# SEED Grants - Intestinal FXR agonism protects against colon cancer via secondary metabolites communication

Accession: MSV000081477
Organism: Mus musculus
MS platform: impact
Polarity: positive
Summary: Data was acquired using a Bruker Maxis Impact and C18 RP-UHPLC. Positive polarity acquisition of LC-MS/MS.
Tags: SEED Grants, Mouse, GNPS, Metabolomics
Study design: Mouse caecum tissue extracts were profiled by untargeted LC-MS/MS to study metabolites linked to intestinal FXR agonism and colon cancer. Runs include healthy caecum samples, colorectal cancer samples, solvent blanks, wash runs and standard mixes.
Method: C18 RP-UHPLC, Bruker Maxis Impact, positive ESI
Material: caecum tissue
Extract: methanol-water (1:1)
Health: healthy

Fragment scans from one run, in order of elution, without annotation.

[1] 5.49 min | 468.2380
m/z         Intensität
197.1181    100
196.1116    12
198.1222    10
183.1033    6

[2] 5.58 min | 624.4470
m/z         Intensität
622.0295    100
540.0062    15
477.9911    5

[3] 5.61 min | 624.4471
m/z         Intensität
622.0281    100
540.0056    13
477.9879    4
558.0156    4

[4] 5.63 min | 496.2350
m/z         Intensität
225.1130    100
183.1017    34
226.1181    10
227.1294    7
184.0841    6
184.1071    5
211.1328    5
197.1197    5
224.1088    4

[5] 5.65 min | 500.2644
m/z         Intensität
227.1291    100
212.1055    26
500.2624    20
228.1328    13
226.1209    10
274.1446    6
175.1483    5
211.0994    5

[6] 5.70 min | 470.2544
m/z         Intensität
197.1184    100
198.1216    19
196.1119    13
183.1025    10

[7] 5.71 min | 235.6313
m/z         Intensität
183.1030    100
197.1180    36
182.0957    17
184.1064    16
198.1227    8
181.0856    6
166.0748    6
196.1105    4

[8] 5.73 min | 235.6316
m/z         Intensität
183.1025    100
197.1182    37
182.0957    21
184.1071    17
198.1223    7
196.1123    7
163.0615    7
166.0745    7

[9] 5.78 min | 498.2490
m/z         Intensität
225.1130    100
183.1025    36
226.1157    13
184.0870    8
224.1068    7
184.1032    6

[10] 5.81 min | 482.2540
m/z         Intensität
211.1341    100
197.1182    75
482.2532    52
196.1114    16
212.1381    13
198.1218    11
210.1274    9
211.0988    9
467.2305    5

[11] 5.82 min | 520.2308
m/z         Intensität
520.2299    100
197.1180    64
225.1122    15
198.1228    12
203.1749    8
518.3481    8
196.1132    5
226.1135    5
501.3351    3
500.3415    3
457.3300    3
189.1281    3
189.1607    3
184.0844    3
227.1241    3
458.3262    3
133.1009    3
393.3163    3
233.0718    3
231.0851    3
161.1333    3

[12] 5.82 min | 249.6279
m/z         Intensität
183.1032    100
184.1099    31
182.0956    27
225.1144    27
128.0503    11
118.0661    10
169.0942    9
185.1120    9
170.0973    8
224.1073    8
226.1191    7
174.0549    7
242.1246    6
83.0885     6
156.0816    5
102.9566    5
129.0323    5
172.1322    5
197.0796    5
117.0780    5
201.0730    5
155.0739    4

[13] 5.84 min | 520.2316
m/z         Intensität
197.1182    100
520.2343    14
198.1213    14
196.1101    5

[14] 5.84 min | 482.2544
m/z         Intensität
197.1173    100
211.1344    96
482.2537    39
210.1279    26
198.1215    21
211.0985    18
196.1076    17
212.1402    11
109.0638    5
119.0871    5
183.1094    4

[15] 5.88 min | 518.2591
m/z         Intensität
197.1179    100
211.1336    20
457.3279    10
198.1200    10
196.1137    10
516.3408    10
212.1352    9
177.1607    9
203.1770    7
183.1011    6
182.1330    6
427.2736    6
225.1606    5
154.1310    5
366.3229    5
425.2131    5
245.0513    5
500.2613    5
114.0536    5
257.1826    4
171.1190    4
449.2937    4

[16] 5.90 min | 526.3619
m/z         Intensität
255.1228    100
199.0976    49
254.1143    30
211.1344    17
256.1181    9
200.1007    9
235.1328    8
367.3353    8
255.2127    8
507.3123    7
369.3362    7
142.0291    6
287.1788    6
201.1577    6
198.1005    5
339.2584    5
210.1058    5
93.0735     5
398.1541    5
123.1212    5
122.1072    5
308.2926    5

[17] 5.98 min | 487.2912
m/z         Intensität
197.1178    100
211.1336    55
487.2903    41
196.1121    17
198.1222    14
212.1381    10
484.2691    4

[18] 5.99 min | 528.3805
m/z         Intensität
142.0257    100
140.0674    34
211.1320    13
448.2486    10
255.1259    9
429.2294    8
413.2607    8
207.7897    7
435.2558    7
233.2183    6
274.1394    6
183.1039    6
244.1049    6
369.3623    6
324.1201    6
344.1417    5
265.1229    5
187.0845    5
173.1285    5
212.1334    5
415.2915    5
436.2339    5

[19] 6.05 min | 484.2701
m/z         Intensität
211.1339    100
197.1183    87
484.2697    61
212.1377    21
198.1215    19
196.1121    17
210.1275    12
469.2460    7

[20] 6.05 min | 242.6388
m/z         Intensität
197.1181    100
196.1115    16
198.1220    16
211.1334    7
182.0958    5
163.0613    4

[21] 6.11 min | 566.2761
m/z         Intensität
293.1392    100
294.1432    18
292.1353    15

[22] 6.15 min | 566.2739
m/z         Intensität
293.1391    100
294.1465    18
151.0763    10
292.1328    9
183.1084    8
433.1339    8
197.1238    8
564.2809    8
198.1207    8
392.2188    8
510.3105    6
239.0649    6
308.2607    6
365.2385    6
113.0698    6
243.1637    6
211.1330    6
260.0712    6
263.2258    6
267.1370    6
223.0032    6
408.6842    6

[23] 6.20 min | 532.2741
m/z         Intensität
211.1339    100
212.1373    35
197.1163    31
210.1282    15
440.2752    13
199.0932    9
529.4307    7
530.3052    7
198.1204    7
517.2211    5
263.0574    5
179.0410    5
441.2843    5
225.1844    5
301.2122    5
150.9865    5
398.6832    5
162.1037    5
357.0219    5
406.1792    5
437.2950    5
440.7025    4

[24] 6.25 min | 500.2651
m/z         Intensität
213.1125    100
288.1581    19
212.1060    11
214.1177    9
146.0591    8
256.1318    6
178.0857    4

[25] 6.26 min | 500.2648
m/z         Intensität
213.1131    100
214.1158    14
146.0591    13
212.1063    11
288.1588    8
183.1003    4
197.1221    4

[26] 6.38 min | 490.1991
m/z         Intensität
217.0636    100
219.0596    23
216.0581    12
218.0660    10

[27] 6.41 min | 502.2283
m/z         Intensität
229.0907    100
183.1033    32
230.0927    10
228.0827    8
500.3374    6
197.1153    6
184.1074    5
212.1363    5
455.2324    5
211.1319    4
213.1203    4
182.0948    4

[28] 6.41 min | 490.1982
m/z         Intensität
217.0637    100
219.0608    26
216.0564    18
218.0677    12

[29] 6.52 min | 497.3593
m/z         Intensität
184.0737    100
497.3597    44
104.1082    15
185.0782    8
125.0015    5
258.1124    4

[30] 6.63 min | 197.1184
m/z         Intensität
197.1180    100
155.0840    45
182.0952    42
181.0879    19
156.0878    12
168.0894    10
183.0959    9
166.0823    7
169.0854    5
153.0723    5
167.0792    4
95.0888     4
127.0524    3
154.0758    3
195.0974    3
121.1193    3
121.0913    3
72.0955     3
163.0537    3
137.0486    2
180.0799    2
135.0432    2

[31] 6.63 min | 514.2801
m/z         Intensität
227.1289    100
212.1052    22
228.1321    17
514.2813    17
226.1219    12
211.1005    7
197.1177    7
288.1593    6
512.2081    5
213.1088    4

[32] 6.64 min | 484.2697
m/z         Intensität
197.1181    100
198.1215    14
196.1119    11

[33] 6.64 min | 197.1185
m/z         Intensität
197.1188    100
182.0955    89
155.0835    65
181.0882    51
166.0782    23
154.0755    22
156.0900    19
183.0949    12
180.0827    10
167.0886    10
195.1071    9
170.0708    7
168.0904    7
97.9956     5
152.0631    5
139.0567    5
117.0666    4
183.0668    4
113.0237    4
107.0743    4
193.0325    4
129.0714    4

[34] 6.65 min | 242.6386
m/z         Intensität
183.1025    100
197.1180    54
182.0944    23
184.1068    12
196.1121    11
188.0695    7
131.0490    7
177.0765    6
156.0468    5
181.0864    5
169.0886    5
198.1226    5
146.0612    5
156.0872    4

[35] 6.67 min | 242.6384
m/z         Intensität
183.1033    100
197.1179    47
184.1060    19
146.0605    14
182.0954    13
198.1246    11
196.1127    10
188.0686    7
167.0745    6
178.0831    5
181.0873    5
131.0734    5
177.0757    5
117.0561    4
156.0462    4
155.0821    4

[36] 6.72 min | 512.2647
m/z         Intensität
225.1131    100
184.0870    26
226.1165    13
224.1076    9

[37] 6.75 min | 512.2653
m/z         Intensität
225.1131    100
184.0871    26
226.1165    14
224.1069    9

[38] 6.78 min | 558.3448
m/z         Intensität
211.1337    100
197.1177    41
558.3456    24
196.1095    14
212.1382    13
442.2562    10
198.1215    9
210.1243    7
211.0981    6
441.2552    5

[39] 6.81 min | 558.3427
m/z         Intensität
211.1351    100
197.1180    48
558.3392    28
212.1358    23
210.1263    13
442.2619    12
498.2904    10
372.1903    7
183.1012    7
196.1104    6
443.2679    6
128.0683    5
503.2908    5
217.1588    5
137.0616    4
191.0935    4
266.9925    4
253.1797    4
369.2304    4
502.9170    4

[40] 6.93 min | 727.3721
m/z         Intensität
454.2320    100
455.2390    31
453.2319    24
199.1078    20
725.3207    9
182.1097    9
456.2404    7
599.2873    7
198.0988    4

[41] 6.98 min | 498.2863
m/z         Intensität
197.1186    100
196.1130    21
198.1230    13
211.1378    11
225.1510    6

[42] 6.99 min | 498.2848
m/z         Intensität
197.1182    100
211.1346    24
196.1129    16
198.1199    10

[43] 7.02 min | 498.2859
m/z         Intensität
211.1337    100
197.1185    54
498.2852    26
212.1374    18
198.1217    9
210.1274    7
196.1125    5

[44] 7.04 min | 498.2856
m/z         Intensität
211.1341    100
197.1184    57
498.2856    39
212.1375    21
198.1218    10
210.1275    9
196.1120    6

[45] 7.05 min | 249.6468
m/z         Intensität
197.1184    100
198.1218    17
211.1339    11
196.1122    9

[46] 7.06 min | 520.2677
m/z         Intensität
211.1343    100
520.2675    71
212.1382    12
210.1300    7

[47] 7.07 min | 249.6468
m/z         Intensität
197.1183    100
198.1217    15
196.1115    12
211.1339    12
182.0944    5

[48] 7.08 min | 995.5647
m/z         Intensität
211.1339    100
498.2854    92
499.2892    31
212.1372    14
497.2792    12
210.1279    11
500.2932    5

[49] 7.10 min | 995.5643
m/z         Intensität
211.1337    100
498.2849    93
499.2888    33
212.1370    13
210.1279    11
497.2783    11
500.2918    5

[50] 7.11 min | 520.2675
m/z         Intensität
211.1337    100
520.2675    91
212.1384    17
210.1299    8

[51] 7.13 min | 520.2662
m/z         Intensität
211.1331    100
520.2674    91
212.1376    14
479.2961    6
499.2834    6
210.9927    5
195.1009    5
382.2207    5
459.0297    5
133.1127    5
123.1146    4
326.2584    4
168.0907    4
394.2670    4
413.1446    4
119.0583    4
426.2706    4
210.1343    4
516.1905    4

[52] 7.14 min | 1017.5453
m/z         Intensität
520.2659    100
521.2690    36
519.2569    15
211.1318    8

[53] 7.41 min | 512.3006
m/z         Intensität
211.1338    100
197.1182    32
512.3018    25
212.1366    15
210.1275    7

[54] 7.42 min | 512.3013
m/z         Intensität
211.1341    100
197.1184    42
512.3001    28
212.1378    17
210.1277    9
198.1232    5

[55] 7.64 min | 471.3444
m/z         Intensität
471.3438    100
321.2744    50
183.0990    22
214.0914    17
197.1172    16
322.2822    15
151.0742    13
147.0505    8
162.9728    7
415.3300    7
349.7597    7
213.0847    7
139.8864    6
173.1308    6
124.0720    6
311.1083    6
400.7642    6
233.7819    6
182.0898    6
298.9709    6
136.0696    5
218.1272    5

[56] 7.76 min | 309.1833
m/z         Intensität
211.1336    100
197.1185    81
265.1333    56
196.1114    33
212.1371    19
198.1225    19
266.1375    13
210.1277    11
250.1090    7
264.1245    7
182.0950    5

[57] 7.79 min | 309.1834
m/z         Intensität
197.1189    100
211.1340    81
265.1344    52
196.1120    24
212.1398    16
266.1339    13
210.1286    13
198.1233    10
249.0998    9
263.1151    6
277.1008    5
218.8662    4

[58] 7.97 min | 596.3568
m/z         Intensität
211.1338    100
337.2062    27
596.3558    26
197.1174    25
212.1353    17
210.1300    11
319.1948    10
355.2173    7

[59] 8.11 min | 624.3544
m/z         Intensität
622.0284    100
211.1340    21
540.0059    13
477.9865    5
558.0185    4

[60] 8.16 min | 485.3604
m/z         Intensität
485.3595    100
197.1189    26
201.1619    9
215.1853    9
135.1182    9
173.0375    9
211.1339    9
147.1150    9
203.1816    8
386.1682    8
319.1083    7
212.0991    7
280.9430    7
161.1367    6
248.2107    6
159.1167    6
158.0592    6
483.3806    6
129.1017    6
210.1313    6
218.1183    6
210.0937    5

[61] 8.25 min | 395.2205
m/z         Intensität
174.9902    100
189.0062    96
170.9942    40
131.0011    26
203.0219    26
177.0030    26
185.0116    24
157.0155    23
176.9870    23
148.9618    22
161.0134    22
181.0506    20
156.9787    20
199.0295    20
191.0143    19
158.9971    18
173.0086    18
187.0296    16
367.1960    16
134.9965    15
149.0096    13
347.1918    13

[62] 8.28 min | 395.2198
m/z         Intensität
174.9906    100
189.0070    98
176.9859    56
170.9944    54
185.0111    42
191.0235    36
203.0213    35
173.0102    34
158.9946    33
148.9651    33
172.9916    29
156.9803    27
195.0690    25
217.0336    25
199.0273    24
213.0407    23
349.1867    23
116.9744    23
187.0222    22
131.0011    21
193.0178    21
163.0238    20

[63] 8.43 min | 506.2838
m/z         Intensität
211.1343    100
197.1184    29
210.1289    16
496.2699    15
212.1380    10
198.1217    8
497.2803    6
195.1031    5
